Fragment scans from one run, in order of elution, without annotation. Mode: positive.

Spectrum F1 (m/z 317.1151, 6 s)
**Big peaks (over 25%)** 256.9623 317.1138
**Small peaks (up to 5%)** 59.0620 88.1095 98.9752 106.0834 111.0819 128.9509 142.0866 154.9354 196.9737 212.8834 214.9506 223.1759 237.1751 254.2100 256.8792 256.8952 256.9320 257.1606 257.2509 258.2563 272.1736 274.9799 282.2508 298.8985 298.9573 299.2071 299.2485 300.1364 300.1703 300.1880 300.2186 300.2518 300.2718 300.3042

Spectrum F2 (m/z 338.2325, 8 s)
**Big peaks (over 25%)** 59.0627
**Mid-size peaks (5 to 25%)** 60.0626 60.0825 149.0255 246.1802 279.0960 279.1625 321.2405
**Small peaks (up to 5%)** 60.0701 88.1131 131.0675 133.1077 148.8977 171.1388 189.1644 192.9108 215.9619 218.1900 237.1209 254.1778 255.9906 256.9760 277.9507 278.9352 279.1504 280.0989 296.9699 303.1868 303.2206 303.2328

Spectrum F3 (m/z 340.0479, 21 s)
**Big peaks (over 25%)** 177.0426 179.0393 181.0370
**Mid-size peaks (5 to 25%)** 71.0391 73.0354 88.0639 196.0657 232.0420 234.0402 285.0490 287.0445 340.0477
**Small peaks (up to 5%)** 90.0612 105.0912 107.0870 124.0419 126.0335 141.0646 143.0641 144.9576 194.0683 194.0784 198.0639 230.0451 323.2084 338.0563

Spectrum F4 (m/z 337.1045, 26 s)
**Big peaks (over 25%)** 138.9382 337.1053
**Mid-size peaks (5 to 25%)** 136.9395 140.9372 236.9150 238.9138
**Small peaks (up to 5%)** 94.9293 96.9260 176.8708 178.8752 194.9064 292.8806

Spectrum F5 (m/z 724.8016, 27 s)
**Big peaks (over 25%)** 234.9165 332.8930 430.8701 528.8441 626.8215 724.8024
**Mid-size peaks (5 to 25%)** 136.9394
**Small peaks (up to 5%)** 138.9364 176.8722 236.9158 316.9149 332.8103 348.8952 356.8540 425.1322 527.0555 528.7721 529.0331 529.0700 566.7933 582.8770 594.8643 626.7377 626.9101 627.0495 664.7260 664.8137 664.9451

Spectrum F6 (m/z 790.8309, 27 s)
**Big peaks (over 25%)** 316.9197 496.9000 512.8753 594.8761 605.5474 610.8504 790.8253
**Mid-size peaks (5 to 25%)** 136.9388 218.9411 234.9180 332.8937 398.9258 414.8958 692.8567
**Small peaks (up to 5%)** 184.0736 300.9486 334.8921 340.8978 346.9344 430.8673 498.8940 528.8472 594.7809 614.7457 626.8038 626.8425 632.7996 633.0101 686.6860 692.7419 692.9396 692.9824 693.0734 730.7064 731.0050 760.7864

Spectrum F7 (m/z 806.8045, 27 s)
**Big peaks (over 25%)** 332.8942 512.8750 610.8486 626.8261 806.8032
**Mid-size peaks (5 to 25%)** 136.9396 218.9424 234.9177 316.9187 414.8959 430.8784 528.8483 708.8239
**Small peaks (up to 5%)** 176.8734 310.8448 317.0585 331.8371 356.8514 392.8869 414.9824 425.1355 430.8595 511.0936 512.7892 610.7729 626.7267 646.7823 708.7208 708.7771 709.0045 709.0415 746.7550 746.8903 746.9582 776.7301 776.7579

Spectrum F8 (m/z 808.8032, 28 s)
**Big peaks (over 25%)** 332.8947 612.8482 628.8164 748.7665 808.7957
**Mid-size peaks (5 to 25%)** 136.9405 176.8755 234.9184 236.9153 316.9223 318.9219 334.8935 356.8533 414.8988 416.8961 430.8648 454.8370 512.8676 514.8725 528.8515 530.8453 552.8112 610.8254 610.8506 612.8030 650.7938 710.7786 710.8149 710.8449
**Small peaks (up to 5%)** 218.9436 432.8405 432.8720 514.8174 626.8215 650.7681 710.7404

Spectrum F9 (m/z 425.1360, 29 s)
**Big peaks (over 25%)** 425.1350
**Mid-size peaks (5 to 25%)** 423.7874

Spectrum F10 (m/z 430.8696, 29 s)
**Big peaks (over 25%)** 136.9384 234.9168 332.8936 430.8720
**Mid-size peaks (5 to 25%)** 133.0619 333.1087
**Small peaks (up to 5%)** 105.0699 119.0854 135.0795 151.0707 166.9440 176.8752 218.9452 220.9526 234.1887 235.0570 235.9237 279.1091 297.1314 297.1423 318.1197 327.0395 333.0484 333.0827 333.1249 333.1547 348.0981 349.0960 349.1192 370.8484 371.0960 386.8437 414.1709

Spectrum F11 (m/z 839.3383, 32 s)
**Big peaks (over 25%)** 425.1362 453.1674
**Mid-size peaks (5 to 25%)** 839.3419
**Small peaks (up to 5%)** 451.7281

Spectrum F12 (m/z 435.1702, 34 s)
**Big peaks (over 25%)** 119.0840 418.2191 435.1673
**Mid-size peaks (5 to 25%)** 120.0877 121.0910 135.0787 136.0822 165.0294 183.0397 229.0009 417.2160
**Small peaks (up to 5%)** 107.0839 108.0876 117.0081 129.0523 137.0851 138.0869 147.0193 159.0184 282.1382 283.1424 284.1465 297.1218 379.1078 400.2081

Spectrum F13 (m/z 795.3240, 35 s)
**Big peaks (over 25%)** 409.1608 453.1670
**Mid-size peaks (5 to 25%)** 381.1629 381.2103 437.1938 455.1705
**Small peaks (up to 5%)** 381.1297 381.1825 381.2491 381.2727 381.2987 416.1962 425.1367 439.1936 454.1712 671.0252 671.0920 733.0130

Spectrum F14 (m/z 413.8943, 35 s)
**Big peaks (over 25%)** 88.1143 119.0840 263.1316 397.2820
**Mid-size peaks (5 to 25%)** 133.0583 135.1193

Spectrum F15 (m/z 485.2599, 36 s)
**Big peaks (over 25%)** 71.0602 485.2640
**Small peaks (up to 5%)** 98.9724 119.0831 125.0006 177.1226 185.0144 240.1558 283.1873 284.1750 365.1065 425.1102 425.1295 425.1487 450.3418 468.3578 468.3767

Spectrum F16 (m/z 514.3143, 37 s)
**Big peaks (over 25%)** 514.3174
**Mid-size peaks (5 to 25%)** 100.1114 119.0844 415.2090 454.1659
**Small peaks (up to 5%)** 83.0858 98.9743 99.0908 124.9922 135.0793 185.0126 186.0159 259.0653 260.0729 281.1378 380.1132 438.1905 453.1580 512.6729

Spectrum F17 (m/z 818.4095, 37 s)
**Big peaks (over 25%)** 387.1813 415.2126 432.2391 818.4172
**Mid-size peaks (5 to 25%)** 119.0850 281.1394 404.2082
**Small peaks (up to 5%)** 105.0698 135.0794 267.1224 295.1176 397.2023

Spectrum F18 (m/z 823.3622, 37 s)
**Big peaks (over 25%)** 409.1585 437.1928 823.3693
**Small peaks (up to 5%)** 453.1672

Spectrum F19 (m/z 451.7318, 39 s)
**Big peaks (over 25%)** 435.1565 435.1733
**Mid-size peaks (5 to 25%)** 117.0075 183.0386 228.9958 415.3244 434.1490 434.3092 435.1993
**Small peaks (up to 5%)** 229.0104 379.1138

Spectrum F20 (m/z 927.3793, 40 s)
**Big peaks (over 25%)** 513.1796 927.3796
**Mid-size peaks (5 to 25%)** 453.1631 513.1193 867.3596
**Small peaks (up to 5%)** 437.1942 454.1717 455.1663 511.1303 512.1299

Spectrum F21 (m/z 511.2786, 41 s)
**Big peaks (over 25%)** 97.0754 453.1678 511.2814
**Mid-size peaks (5 to 25%)** 437.1948
**Small peaks (up to 5%)** 96.9210 293.1884 452.1682 494.2245

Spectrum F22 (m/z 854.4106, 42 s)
**Big peaks (over 25%)** 437.1921 438.1961 439.1994 440.2019 854.4102
**Mid-size peaks (5 to 25%)** 837.4063
**Small peaks (up to 5%)** 453.1703

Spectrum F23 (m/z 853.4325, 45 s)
**Big peaks (over 25%)** 437.1935 438.1978 439.2007

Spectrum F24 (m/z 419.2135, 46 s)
**Big peaks (over 25%)** 119.0847 120.0881 121.0919 250.1138
**Mid-size peaks (5 to 25%)** 85.1054 107.0877 108.0911 133.0625 134.0689 135.0866 136.0834 137.0853 149.0250 189.0319 245.0846 267.1153 268.1273 284.1499 337.1078
**Small peaks (up to 5%)** 70.0394 71.0843 83.0496 89.0577 111.0444 117.0650 122.0934 131.0603 135.0760 149.0203 242.1338 299.1288 327.1715

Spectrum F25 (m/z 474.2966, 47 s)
**Big peaks (over 25%)** 59.0626 119.0847 415.2090 457.2236
**Mid-size peaks (5 to 25%)** 60.0646 88.1128 135.0803 281.1388 429.2271
**Small peaks (up to 5%)** 60.0821 472.7619

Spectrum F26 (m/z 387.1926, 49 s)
**Big peaks (over 25%)** 175.0144 331.1318 370.1869 387.1961
**Mid-size peaks (5 to 25%)** 231.0778 275.0659 313.1178 314.1240
**Small peaks (up to 5%)** 57.0712 71.0496 83.0490 105.0690 133.0651 147.1135 201.1276 227.0457 229.0977 257.0544 258.0581 327.0851 352.2048 369.1956

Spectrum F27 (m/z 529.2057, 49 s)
**Big peaks (over 25%)** 473.1474 529.2098
**Mid-size peaks (5 to 25%)** 409.1795
**Small peaks (up to 5%)** 114.8934 115.0861 119.0863 143.1564 415.2111 416.2145 453.1867 469.1392

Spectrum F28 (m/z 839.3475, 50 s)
**Big peaks (over 25%)** 425.1466 453.1676 839.3539
**Small peaks (up to 5%)** 423.1663 454.1711 455.1726 654.5584

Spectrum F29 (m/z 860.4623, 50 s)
**Big peaks (over 25%)** 429.2265 446.2551
**Mid-size peaks (5 to 25%)** 119.0853 415.2125 432.2407
**Small peaks (up to 5%)** 133.0999 135.0811 281.1373 295.1513 397.1946 411.2210 437.2036 445.0887 453.1582 675.6302 687.6537 726.3168

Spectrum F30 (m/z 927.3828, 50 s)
**Big peaks (over 25%)** 513.1799 867.3677 927.3842
**Mid-size peaks (5 to 25%)** 453.1617 513.1230
**Small peaks (up to 5%)** 379.1053 437.1878 511.1243 512.1191 531.1690 889.3339

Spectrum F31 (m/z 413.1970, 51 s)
**Big peaks (over 25%)** 133.0631 263.1274 279.1226 413.1969
**Mid-size peaks (5 to 25%)** 115.0739 119.0834 129.0516 395.1883 396.3051
**Small peaks (up to 5%)** 69.0351 83.0518 85.0294 91.0513 103.0526 105.0691 111.0443 135.0827 151.0779 157.0947 173.0979 199.1090 245.1122 261.1138 353.1896 395.2923

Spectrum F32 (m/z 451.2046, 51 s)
**Big peaks (over 25%)** 175.0143 331.1303 377.0898 387.1954 395.1021 433.1539
**Mid-size peaks (5 to 25%)** 119.0842 147.0193 165.0308 231.0751 275.0764 313.1224 321.0340 339.0357 347.0818 434.1823
**Small peaks (up to 5%)** 117.0116 275.0639 339.0520 369.1794

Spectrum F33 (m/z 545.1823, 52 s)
**Big peaks (over 25%)** 489.1176 545.1820
**Small peaks (up to 5%)** 88.1129 425.1469

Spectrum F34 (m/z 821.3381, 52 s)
**Big peaks (over 25%)** 407.1829 437.1942 453.1665

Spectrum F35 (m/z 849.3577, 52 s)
**Big peaks (over 25%)** 435.1603 437.1919
**Mid-size peaks (5 to 25%)** 415.2091 416.2146 417.2186 418.2202 453.1682
**Small peaks (up to 5%)** 119.0840 281.1367 432.2313 433.2453 434.2455 435.2400 435.2621

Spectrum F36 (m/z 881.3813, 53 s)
**Big peaks (over 25%)** 467.1807
**Mid-size peaks (5 to 25%)** 453.1667 881.3845
**Small peaks (up to 5%)** 437.1945 466.2039 466.2285 467.1230 467.2819 495.2243

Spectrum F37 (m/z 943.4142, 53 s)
**Big peaks (over 25%)** 473.1453 529.2073 943.4091
**Mid-size peaks (5 to 25%)** 437.1910
**Small peaks (up to 5%)** 409.1748 438.1996 528.1727 529.0984 905.3046

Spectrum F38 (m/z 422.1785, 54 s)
**Big peaks (over 25%)** 349.0966 405.1591
**Mid-size peaks (5 to 25%)** 175.0152 293.0323
**Small peaks (up to 5%)** 83.0489 88.1135 119.0280 153.0697 195.1202 215.1344 231.0750 287.1408 288.1548 327.2577 387.3169 405.2052

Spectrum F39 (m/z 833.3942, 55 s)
**Big peaks (over 25%)** 419.1826 437.1939 833.3885
**Mid-size peaks (5 to 25%)** 435.1606
**Small peaks (up to 5%)** 417.8658 465.2296 773.4030

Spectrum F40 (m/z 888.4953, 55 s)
**Big peaks (over 25%)** 439.2482 457.2559 474.2863 888.4941
**Mid-size peaks (5 to 25%)** 119.0853 261.1118 263.1264 397.2029 415.2098 432.2391 473.2673
**Small peaks (up to 5%)** 111.0425 161.1320 177.1291 281.1334 305.1725 319.1574 323.1771 414.2292 432.2198 438.1999 453.1689 454.1766 456.2561 456.2795 473.1370 474.1192 474.1392 490.1241 546.1952 689.6509 828.5134 852.4012

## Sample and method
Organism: Mus musculus
Run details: strain: C57BL/6; treatment: high-fat diet plus streptozotocin, diet reversed to control; time: 24 weeks of age; material: sciatic nerve
Title: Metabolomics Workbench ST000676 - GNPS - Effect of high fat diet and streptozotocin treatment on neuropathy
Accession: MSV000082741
